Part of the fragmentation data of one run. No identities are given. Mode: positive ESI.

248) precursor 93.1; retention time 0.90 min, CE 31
(57.1,79)
(75.2,1000)

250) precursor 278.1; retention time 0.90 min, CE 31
(260.1,1000)

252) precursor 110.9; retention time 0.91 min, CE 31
(55.0,104)
(67.2,82)
(68.1,289)
(69.2,298)
(82.2,253)
(83.2,1000)
(93.1,727)
(94.0,53)
(101.9,58)
(111.2,117)

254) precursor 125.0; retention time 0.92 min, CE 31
(57.4,48)
(67.2,56)
(68.2,138)
(69.2,121)
(79.1,57)
(80.1,118)
(81.1,333)
(82.2,135)
(83.2,120)
(95.3,60)
(96.2,104)
(97.2,557)
(98.1,46)
(106.0,270)
(107.1,1000)
(108.1,323)
(125.1,83)

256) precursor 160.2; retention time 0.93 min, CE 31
(60.1,717)
(83.1,54)
(101.0,1000)

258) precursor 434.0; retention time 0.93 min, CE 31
(255.0,487)
(325.0,322)
(353.3,61)
(415.3,49)
(416.2,282)
(416.9,1000)

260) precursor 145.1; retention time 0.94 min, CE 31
(85.1,1000)
(86.1,67)
(99.1,65)
(103.2,51)
(127.0,616)

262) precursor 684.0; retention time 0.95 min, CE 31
(324.9,700)
(429.0,42)
(485.9,156)
(486.7,1000)
(504.6,103)
(648.2,66)
(648.9,470)
(666.8,87)

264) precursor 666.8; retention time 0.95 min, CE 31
(250.0,88)
(325.2,119)
(325.9,123)
(341.9,61)
(456.4,64)
(493.1,48)
(537.3,85)
(561.3,1000)
(585.3,128)
(604.9,57)
(647.6,67)
(648.7,182)

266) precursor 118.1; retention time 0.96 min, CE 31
(72.1,1000)

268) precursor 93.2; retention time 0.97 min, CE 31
(57.1,427)
(75.2,1000)

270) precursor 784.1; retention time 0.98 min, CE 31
(271.0,56)
(288.9,69)
(325.0,1000)
(485.8,73)
(486.6,839)
(504.7,66)
(648.9,151)
(666.7,78)

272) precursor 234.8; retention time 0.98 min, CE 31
(118.1,1000)
(217.0,110)

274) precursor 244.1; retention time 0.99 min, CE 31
(112.2,1000)

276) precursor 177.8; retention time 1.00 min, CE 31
(88.1,46)
(106.2,54)
(118.2,159)
(131.0,361)
(132.2,212)
(145.4,40)
(146.1,253)
(149.1,1000)
(150.0,625)
(158.9,147)
(160.0,364)

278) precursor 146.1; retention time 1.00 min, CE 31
(60.2,141)
(85.1,266)
(86.2,359)
(87.1,936)
(88.2,43)
(99.1,44)
(104.1,775)
(127.1,181)
(128.1,1000)
(129.1,604)

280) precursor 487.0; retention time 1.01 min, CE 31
(244.0,1000)

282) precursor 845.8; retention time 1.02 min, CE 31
(389.3,621)
(484.9,413)
(486.7,359)
(542.3,1000)
(601.5,602)
(659.3,471)
(666.2,193)
(756.9,288)
(808.3,331)
(826.6,593)

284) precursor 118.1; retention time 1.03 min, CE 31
(72.1,1000)

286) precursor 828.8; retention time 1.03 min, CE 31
(306.8,138)
(324.7,161)
(486.5,199)
(648.3,1000)
(648.9,621)
(729.5,134)
(737.7,613)
(793.6,755)
(810.7,436)

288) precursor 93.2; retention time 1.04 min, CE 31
(57.1,109)
(75.1,1000)

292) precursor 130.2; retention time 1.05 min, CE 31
(84.1,1000)
(102.2,41)
(111.2,75)
(112.1,498)
(113.1,50)

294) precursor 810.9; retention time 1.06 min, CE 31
(240.8,60)
(271.1,113)
(284.6,165)
(325.1,1000)
(384.8,121)
(395.4,290)
(433.0,197)
(485.2,200)
(485.9,53)
(486.6,878)
(562.7,105)
(631.4,109)
(648.6,606)
(649.3,105)
(748.3,109)
(765.7,83)
(778.3,197)
(792.5,123)

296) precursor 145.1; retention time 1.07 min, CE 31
(85.1,1000)
(86.1,57)
(99.1,48)
(103.2,45)
(127.1,512)

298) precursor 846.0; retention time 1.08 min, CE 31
(283.6,54)
(289.4,74)
(324.7,317)
(325.4,85)
(454.2,143)
(467.6,75)
(486.2,212)
(487.0,343)
(504.7,60)
(586.2,75)
(641.3,65)
(647.9,259)
(648.9,1000)
(665.5,103)
(666.9,402)
(716.5,46)
(743.4,49)
(791.8,55)
(809.0,46)
(811.0,804)
(827.3,354)
(828.9,606)

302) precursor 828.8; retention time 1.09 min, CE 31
(324.0,229)
(325.1,407)
(375.2,129)
(430.3,168)
(433.1,169)
(486.5,1000)
(504.3,328)
(542.4,189)
(596.8,101)
(602.1,281)
(648.7,672)
(658.3,258)
(736.4,181)
(754.0,500)
(807.9,421)
(809.2,897)
(809.9,698)
(811.7,180)

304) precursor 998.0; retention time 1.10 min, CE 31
(324.4,103)
(325.0,527)
(485.6,56)
(486.6,1000)
(648.0,81)
(648.8,498)
(666.9,93)
(810.7,155)
(828.7,71)

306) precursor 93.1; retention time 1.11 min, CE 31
(57.1,114)
(75.1,1000)

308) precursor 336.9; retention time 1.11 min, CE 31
(169.2,1000)

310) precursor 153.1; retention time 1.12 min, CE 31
(107.1,322)
(136.1,1000)

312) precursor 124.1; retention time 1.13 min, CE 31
(67.1,22)
(78.1,8)
(79.1,11)
(80.1,26)
(81.0,40)
(95.0,25)
(97.2,13)
(103.2,11)
(106.0,58)
(107.1,39)
(124.1,1000)

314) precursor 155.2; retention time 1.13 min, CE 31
(107.1,82)
(108.1,282)
(109.1,294)
(136.2,80)
(137.1,1000)
(138.1,975)

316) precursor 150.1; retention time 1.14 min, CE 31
(104.1,313)
(133.0,1000)

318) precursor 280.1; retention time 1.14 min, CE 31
(262.1,1000)

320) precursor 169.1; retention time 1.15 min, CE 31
(126.1,48)
(141.1,1000)
(142.1,51)
(151.1,193)
(152.1,271)

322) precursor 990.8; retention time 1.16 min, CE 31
(324.6,208)
(648.6,266)
(649.9,119)
(710.3,143)
(711.5,104)
(810.7,915)
(823.6,211)
(825.4,350)
(826.2,50)
(829.3,362)
(868.2,301)
(947.5,397)
(972.7,1000)

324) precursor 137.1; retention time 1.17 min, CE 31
(65.1,35)
(81.2,206)
(90.2,87)
(91.2,66)
(94.0,29)
(95.2,233)
(100.1,47)
(108.1,65)
(109.2,49)
(110.0,43)
(119.1,678)
(137.1,1000)

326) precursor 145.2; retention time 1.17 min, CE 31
(85.1,1000)
(86.1,70)
(103.1,47)
(127.1,504)

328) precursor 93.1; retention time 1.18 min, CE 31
(57.1,119)
(75.1,1000)

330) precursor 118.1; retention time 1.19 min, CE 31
(72.1,1000)

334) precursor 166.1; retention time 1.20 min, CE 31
(120.2,113)
(123.1,63)
(124.1,42)
(138.1,65)
(147.1,42)
(148.9,1000)

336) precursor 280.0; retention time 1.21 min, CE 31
(262.1,1000)

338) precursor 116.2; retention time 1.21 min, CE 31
(70.1,1000)
(84.1,52)

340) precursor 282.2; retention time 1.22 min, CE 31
(150.2,1000)
(263.1,56)

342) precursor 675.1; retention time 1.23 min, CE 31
(319.4,108)
(350.2,229)
(353.6,126)
(401.1,445)
(409.4,99)
(415.9,671)
(470.8,675)
(511.9,145)
(527.9,96)
(544.1,810)
(562.3,169)
(575.8,667)
(576.4,896)
(584.2,745)
(609.5,898)
(612.3,206)
(613.6,282)
(638.3,1000)
(657.5,680)

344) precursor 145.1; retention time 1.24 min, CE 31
(85.1,1000)
(86.1,62)
(103.2,53)
(127.0,464)

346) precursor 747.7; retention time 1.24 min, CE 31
(243.2,435)
(328.2,247)
(406.1,671)
(423.5,360)
(487.8,216)
(496.3,194)
(505.1,140)
(530.2,369)
(542.2,509)
(624.2,619)
(667.4,161)
(675.0,678)
(720.3,368)
(728.4,1000)
(729.2,899)
(737.9,599)

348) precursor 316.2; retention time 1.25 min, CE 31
(137.1,1000)
(154.1,879)
(298.1,135)

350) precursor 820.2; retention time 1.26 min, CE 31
(355.1,102)
(400.1,126)
(409.6,59)
(486.6,216)
(498.0,148)
(538.7,187)
(541.6,59)
(565.6,114)
(576.6,249)
(598.5,108)
(617.1,51)
(648.7,421)
(666.1,51)
(728.4,116)
(729.9,591)
(738.9,245)
(770.3,1000)
(775.4,112)
(780.1,132)
(804.8,92)

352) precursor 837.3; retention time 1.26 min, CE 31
(317.1,160)
(435.2,189)
(436.6,44)
(461.2,128)
(488.3,208)
(514.1,128)
(613.4,61)
(635.1,61)
(647.9,144)
(648.7,310)
(667.3,125)
(686.5,196)
(705.3,212)
(730.1,402)
(742.6,164)
(756.9,295)
(767.2,132)
(768.1,1000)

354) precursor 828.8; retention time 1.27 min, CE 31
(271.2,69)
(276.1,144)
(304.2,61)
(324.9,416)
(342.2,50)
(440.0,67)
(450.6,144)
(486.2,563)
(486.9,1000)
(567.8,94)
(571.3,54)
(589.2,150)
(633.3,86)
(648.3,590)
(648.9,662)
(667.6,126)
(727.0,178)
(747.9,409)
(770.2,141)
(774.6,70)
(810.1,115)
(810.9,968)

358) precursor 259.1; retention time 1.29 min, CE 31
(110.1,281)
(127.1,1000)
(130.1,367)
(241.0,45)
(242.0,72)

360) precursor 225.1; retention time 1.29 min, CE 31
(208.1,1000)

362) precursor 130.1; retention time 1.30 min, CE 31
(84.1,1000)

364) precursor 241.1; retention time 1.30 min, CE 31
(84.1,235)
(128.1,306)
(144.1,179)
(196.1,1000)
(197.1,101)
(213.2,59)
(224.1,65)
(241.2,61)

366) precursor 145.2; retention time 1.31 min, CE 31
(85.1,1000)
(86.2,61)
(103.2,51)
(127.1,463)

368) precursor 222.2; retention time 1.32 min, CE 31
(125.2,135)
(175.2,47)
(176.1,1000)
(177.1,479)
(181.1,183)
(205.1,52)
(206.1,86)

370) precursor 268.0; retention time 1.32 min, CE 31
(222.1,1000)

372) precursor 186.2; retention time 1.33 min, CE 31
(140.2,152)
(168.3,60)
(169.2,1000)

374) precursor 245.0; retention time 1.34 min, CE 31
(113.0,1000)

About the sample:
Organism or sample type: Rattus norvegicus
Acquired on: Thermo Q Exactive Orbitrap
Material: brain tissue
Method: positive mode, reversed phase C18-PFP
Sample: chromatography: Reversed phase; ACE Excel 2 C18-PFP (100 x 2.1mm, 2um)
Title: Cocaine administration and withdrawal
